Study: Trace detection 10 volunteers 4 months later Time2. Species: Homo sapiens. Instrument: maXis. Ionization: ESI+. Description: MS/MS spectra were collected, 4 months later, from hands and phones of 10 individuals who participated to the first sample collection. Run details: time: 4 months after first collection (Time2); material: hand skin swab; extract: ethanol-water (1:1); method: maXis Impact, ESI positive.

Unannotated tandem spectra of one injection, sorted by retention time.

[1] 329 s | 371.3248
268.2632 : 10000,
253.2134 : 1603,
269.2673 : 1113,
371.3255 : 1036,
254.2476 : 696

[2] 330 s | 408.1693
367.1419 : 10000,
385.1639 : 8188,
325.1434 : 5205,
349.1435 : 5146,
406.2274 : 4619,
113.1355 : 4036,
167.0366 : 3977,
219.9843 : 3860,
275.0402 : 3860,
255.1859 : 3801

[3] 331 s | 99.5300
96.0094 : 10000,
88.0029 : 9619,
87.0069 : 6328,
91.0269 : 2913

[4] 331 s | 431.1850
367.1464 : 10000,
411.1706 : 3918,
269.1801 : 2335,
287.1877 : 2301,
368.1478 : 2084,
393.1654 : 2015,
385.1573 : 1959,
349.1349 : 1846,
387.1499 : 1549,
405.1556 : 1458

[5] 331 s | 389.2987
254.2504 : 10000,
367.1444 : 5659,
255.2531 : 4280,
385.1572 : 3638,
287.1876 : 2471,
387.2716 : 2316,
269.1753 : 1907,
349.1387 : 1770,
201.1466 : 1674,
371.2422 : 1556

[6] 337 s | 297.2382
297.2369 : 10000,
95.0852 : 3596,
109.1012 : 2766,
121.0991 : 2766,
268.2861 : 2568,
245.2360 : 2490,
221.1902 : 2411,
238.1776 : 2372,
127.1205 : 2332,
84.9601 : 2253

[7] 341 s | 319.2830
89.0587 : 10000,
151.0980 : 9062,
133.0881 : 3916,
127.1454 : 2639,
169.1952 : 2327,
317.3223 : 2147,
297.1876 : 1722,
288.0904 : 1454,
90.0629 : 1410,
134.0855 : 1410

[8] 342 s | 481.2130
481.2150 : 10000,
401.2585 : 3296,
419.2666 : 2032,
243.1615 : 1823,
225.1501 : 1371,
269.1776 : 1143,
223.1372 : 1104,
331.2132 : 1045,
375.2429 : 1011,
357.2318 : 997

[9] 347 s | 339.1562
339.1567 : 10000,
142.9366 : 2329,
337.1078 : 1004,
160.9509 : 729,
227.2161 : 682,
143.1848 : 654,
301.0907 : 597,
199.1352 : 587,
337.1809 : 587,
95.0795 : 578

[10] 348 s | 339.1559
339.1579 : 10000,
142.9382 : 5386,
95.0891 : 1068,
125.1314 : 992,
257.1481 : 947,
99.0795 : 917,
231.2112 : 902,
109.1013 : 842,
246.2007 : 842,
277.2163 : 842

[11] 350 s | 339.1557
339.1604 : 10000,
142.9397 : 2666,
215.9149 : 773,
91.0495 : 726,
105.0668 : 726,
109.1012 : 710,
319.1518 : 710,
160.9487 : 694,
306.1183 : 694,
337.0945 : 631

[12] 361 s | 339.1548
339.1575 : 10000,
296.2968 : 3208,
142.9352 : 1836,
261.1239 : 1132,
211.1051 : 1063,
289.0503 : 1063,
297.0599 : 1063,
148.9572 : 1046,
337.2473 : 1029,
160.9430 : 978

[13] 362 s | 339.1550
339.1583 : 10000,
296.2913 : 2272,
142.9368 : 1409,
323.2253 : 850,
337.2342 : 774,
238.2516 : 762,
275.1921 : 736,
247.8729 : 723,
123.1137 : 698,
292.8185 : 698

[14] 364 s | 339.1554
339.1566 : 10000,
142.9383 : 4570,
296.2906 : 2969,
209.1638 : 1299,
337.2339 : 1046,
264.0946 : 961,
299.7419 : 860,
337.1845 : 860,
172.0380 : 843,
282.2829 : 843

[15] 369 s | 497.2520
497.2576 : 10000,
495.2821 : 1216,
494.2423 : 958,
494.3112 : 706,
374.2080 : 661,
494.7498 : 538,
446.2833 : 482,
446.7932 : 476,
245.1455 : 454,
211.1288 : 443

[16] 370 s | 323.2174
323.2193 : 10000,
321.2376 : 2137,
304.2032 : 912,
182.1543 : 828,
299.1633 : 816,
135.1120 : 780,
124.0851 : 756,
115.0883 : 708,
161.0922 : 660,
268.2409 : 648

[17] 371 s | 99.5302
97.0065 : 10000,
88.0048 : 8203,
93.9881 : 7178

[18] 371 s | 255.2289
153.1597 : 10000,
244.1553 : 9441,
111.1167 : 9162,
183.0956 : 8890,
111.0831 : 8750,
237.2245 : 8750,
241.1110 : 8471,
231.0934 : 8331,
137.1368 : 8191,
149.1275 : 7912

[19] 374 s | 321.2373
321.2385 : 10000,
281.2500 : 1683,
212.1675 : 972,
111.1143 : 914,
123.0738 : 914,
279.2210 : 856,
308.1935 : 856,
165.0284 : 842,
229.0944 : 813,
89.0589 : 798

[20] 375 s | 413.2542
151.0953 : 10000,
333.2975 : 7817,
89.0582 : 4419,
334.3019 : 3149,
309.2741 : 2791,
295.2596 : 2625,
411.3715 : 2598,
315.2955 : 1962,
133.0866 : 1934,
305.1826 : 1879

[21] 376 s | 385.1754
385.1790 : 10000,
383.1820 : 5869,
142.9406 : 1777,
383.2338 : 1661,
342.2096 : 1135,
338.3392 : 1076,
325.2180 : 831,
184.1716 : 795,
310.3256 : 784,
88.0346 : 772

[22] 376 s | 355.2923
355.2968 : 10000,
254.2468 : 6948,
255.2487 : 2754,
145.0976 : 2194,
142.9383 : 2151,
289.1521 : 2043,
155.0967 : 1635,
353.1696 : 1484,
343.6949 : 1398,
240.1848 : 1355

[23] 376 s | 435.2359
355.2800 : 10000,
315.2197 : 3760,
222.9582 : 3643,
435.2336 : 3489,
253.1650 : 3333,
391.1143 : 2869,
365.1479 : 2830,
119.0905 : 2673,
239.1465 : 2559,
130.9982 : 2520

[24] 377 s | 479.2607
399.3090 : 10000,
479.2629 : 8838,
400.3104 : 1932,
401.3100 : 1578,
133.0823 : 1515,
477.2584 : 1477,
415.1761 : 1313,
433.1880 : 1300,
476.7442 : 1187,
331.1924 : 1111

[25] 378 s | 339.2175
337.1151 : 10000,
74.9547 : 5493,
127.1488 : 3950,
261.1918 : 3889,
320.6724 : 3889,
113.1306 : 3828,
231.0450 : 3828,
226.2571 : 3643,
85.0998 : 3518,
337.3344 : 3518

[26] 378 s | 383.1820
383.1840 : 10000,
142.9394 : 1489,
341.2106 : 571,
338.3453 : 551,
199.0439 : 267,
310.3099 : 260,
325.1538 : 260,
340.1610 : 260,
290.1517 : 255,
325.7642 : 247

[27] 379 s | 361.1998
281.2484 : 10000,
282.2489 : 3242,
332.1024 : 1241,
163.0766 : 1086,
283.2571 : 1069,
259.2209 : 1017,
199.1747 : 931,
346.1830 : 914,
106.0322 : 862,
157.0637 : 828

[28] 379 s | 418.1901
416.3064 : 10000,
415.3087 : 5308,
395.1778 : 5049,
315.2245 : 4910,
413.1859 : 3916,
297.2070 : 3379,
271.1927 : 2524,
269.1772 : 2306,
272.1997 : 2008,
377.1646 : 1650

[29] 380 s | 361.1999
281.2457 : 10000,
282.2499 : 3682,
359.2039 : 1158,
342.1619 : 968,
361.2009 : 968,
324.0312 : 920,
359.2361 : 809,
263.0833 : 793,
283.2501 : 778,
340.1768 : 778

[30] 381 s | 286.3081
286.3109 : 10000,
284.3293 : 1519,
268.3005 : 757,
259.9486 : 340,
268.2552 : 254,
224.9060 : 236,
92.9606 : 231,
97.0987 : 231,
254.2779 : 231,
131.9498 : 218
